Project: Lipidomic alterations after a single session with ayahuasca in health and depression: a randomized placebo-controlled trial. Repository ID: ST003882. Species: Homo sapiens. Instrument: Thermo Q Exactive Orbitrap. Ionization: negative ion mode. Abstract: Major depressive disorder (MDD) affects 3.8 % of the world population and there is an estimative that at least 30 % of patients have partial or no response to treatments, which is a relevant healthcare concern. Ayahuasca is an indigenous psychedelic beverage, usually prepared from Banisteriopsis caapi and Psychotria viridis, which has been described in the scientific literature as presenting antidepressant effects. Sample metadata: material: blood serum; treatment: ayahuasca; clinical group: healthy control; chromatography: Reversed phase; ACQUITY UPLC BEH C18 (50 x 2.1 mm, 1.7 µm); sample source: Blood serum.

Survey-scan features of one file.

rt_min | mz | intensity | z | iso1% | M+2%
13.06 | 363.1216 | 2.0e5 | - | - | -
13.06 | 177.9055 | 1.9e5 | - | - | -
13.07 | 451.2106 | 4.3e5 | - | - | -
13.07 | 325.1421 | 3.3e5 | - | - | -
13.07 | 445.2578 | 3.1e5 | - | - | -
13.07 | 492.2451 | 2.9e5 | - | - | -
13.07 | 397.3319 | 2.2e5 | - | - | -
13.07 | 481.2211 | 2.2e5 | - | - | -
13.07 | 269.1031 | 1.9e5 | - | - | -
13.08 | 383.1433 | 4.8e5 | - | - | -
13.08 | 197.9301 | 4.8e5 | - | - | -
13.08 | 200.9046 | 3.1e5 | - | - | -
13.08 | 391.1529 | 2.5e5 | - | - | -
13.08 | 309.2051 | 2.3e5 | - | - | -
13.08 | 117.0557 | 2.2e5 | - | - | -
13.08 | 293.1161 | 2.2e5 | - | - | -
13.08 | 389.2907 | 1.6e5 | - | - | -
13.09 | 519.1488 | 3.4e5 | - | - | -
13.09 | 491.2449 | 3.3e5 | - | - | -
13.09 | 525.2469 | 2.9e5 | - | - | -
13.09 | 774.5437 | 2.5e5 | - | - | -
13.09 | 197.0820 | 2.1e5 | - | - | -
13.09 | 229.0717 | 2.1e5 | - | - | -
13.09 | 140.9127 | 1.9e5 | - | - | -
13.10 | 541.3227 | 4.8e5 | - | - | -
13.10 | 354.0136 | 4.1e5 | - | - | -
13.10 | 469.2209 | 2.7e5 | - | - | -
13.10 | 385.1872 | 2.6e5 | - | - | -
13.10 | 363.1578 | 2.5e5 | - | - | -
13.10 | 408.1892 | 2.4e5 | - | - | -
13.10 | 319.1761 | 2.0e5 | - | - | -
13.11 | 125.0431 | 3.2e5 | - | - | -
13.11 | 327.1448 | 2.5e5 | - | - | -
13.11 | 247.1186 | 2.4e5 | - | - | -
13.11 | 343.1399 | 2.2e5 | - | - | -
13.11 | 417.3225 | 1.9e5 | - | - | -
13.13 | 204.9937 | 4.6e5 | - | - | -
13.13 | 199.0455 | 4.2e5 | - | - | -
13.13 | 203.0926 | 2.8e5 | - | - | -
13.13 | 317.1242 | 2.8e5 | - | - | -
13.13 | 313.1294 | 2.7e5 | - | - | -
13.13 | 286.9690 | 2.5e5 | - | - | -
13.13 | 531.2825 | 2.5e5 | - | - | -
13.13 | 277.9360 | 2.5e5 | - | - | -
13.13 | 145.0869 | 2.2e5 | - | - | -
13.14 | 380.0326 | 5.1e5 | - | - | -
13.14 | 539.3452 | 5.1e5 | - | - | -
13.14 | 222.9520 | 4.6e5 | - | - | -
13.14 | 399.2386 | 2.4e5 | - | - | -
13.14 | 489.1911 | 2.3e5 | - | - | -
13.14 | 175.0012 | 2.1e5 | - | - | -
13.14 | 289.1659 | 2.1e5 | - | - | -
13.14 | 355.2854 | 2.0e5 | - | - | -
13.15 | 489.2477 | 4.8e5 | - | - | -
13.15 | 417.2493 | 2.8e5 | - | - | -
13.15 | 684.5969 | 2.8e5 | - | - | -
13.15 | 153.0920 | 2.7e5 | - | - | -
13.15 | 125.0971 | 2.7e5 | - | - | -
13.15 | 475.2545 | 2.4e5 | - | - | -
13.15 | 253.1077 | 2.1e5 | - | - | -
13.15 | 297.1703 | 2.0e5 | - | - | -
13.15 | 520.2403 | 1.9e5 | - | - | -
13.16 | 778.5866 | 4.4e5 | - | - | -
13.16 | 323.0211 | 3.4e5 | - | - | -
13.16 | 441.9424 | 3.3e5 | - | - | -
13.16 | 473.2767 | 2.8e5 | - | - | -
13.16 | 141.0532 | 2.8e5 | - | - | -
13.16 | 156.9808 | 2.3e5 | - | - | -
13.16 | 357.2280 | 2.0e5 | - | - | -
13.17 | 431.0295 | 2.8e5 | - | - | -
13.17 | 496.3130 | 2.5e5 | - | - | -
13.17 | 245.1393 | 2.3e5 | - | - | -
13.17 | 457.2456 | 2.0e5 | - | - | -
13.18 | 615.3234 | 4.4e5 | - | - | -
13.18 | 457.2802 | 2.5e5 | - | - | -
13.18 | 338.9371 | 2.5e5 | - | - | -
13.18 | 387.1661 | 2.3e5 | - | - | -
13.18 | 401.1819 | 2.3e5 | - | - | -
13.18 | 207.0662 | 1.8e5 | - | - | -
13.20 | 225.9945 | 3.1e5 | - | - | -
13.20 | 445.2077 | 2.2e5 | - | - | -
13.20 | 112.0768 | 1.9e5 | - | - | -
13.21 | 359.9391 | 4.0e5 | - | - | -
13.21 | 669.2957 | 2.7e5 | - | - | -
13.21 | 519.2403 | 2.5e5 | - | - | -
13.21 | 591.3182 | 2.5e5 | - | - | -
13.21 | 197.0437 | 1.8e5 | - | - | -
13.22 | 198.9755 | 4.2e5 | - | - | -
13.22 | 445.2432 | 3.9e5 | - | - | -
13.22 | 287.1862 | 2.9e5 | - | - | -
13.22 | 307.9974 | 2.9e5 | - | - | -
13.22 | 416.9202 | 2.4e5 | - | - | -
13.22 | 241.0566 | 2.2e5 | - | - | -
13.22 | 355.1761 | 2.2e5 | - | - | -
13.23 | 390.0007 | 4.2e5 | - | - | -
13.23 | 224.0232 | 3.8e5 | - | - | -
13.23 | 547.3114 | 2.7e5 | - | - | -
13.23 | 196.9513 | 2.3e5 | - | - | -
13.24 | 742.5390 | 4.0e5 | - | - | -
13.24 | 332.9203 | 3.9e5 | - | - | -
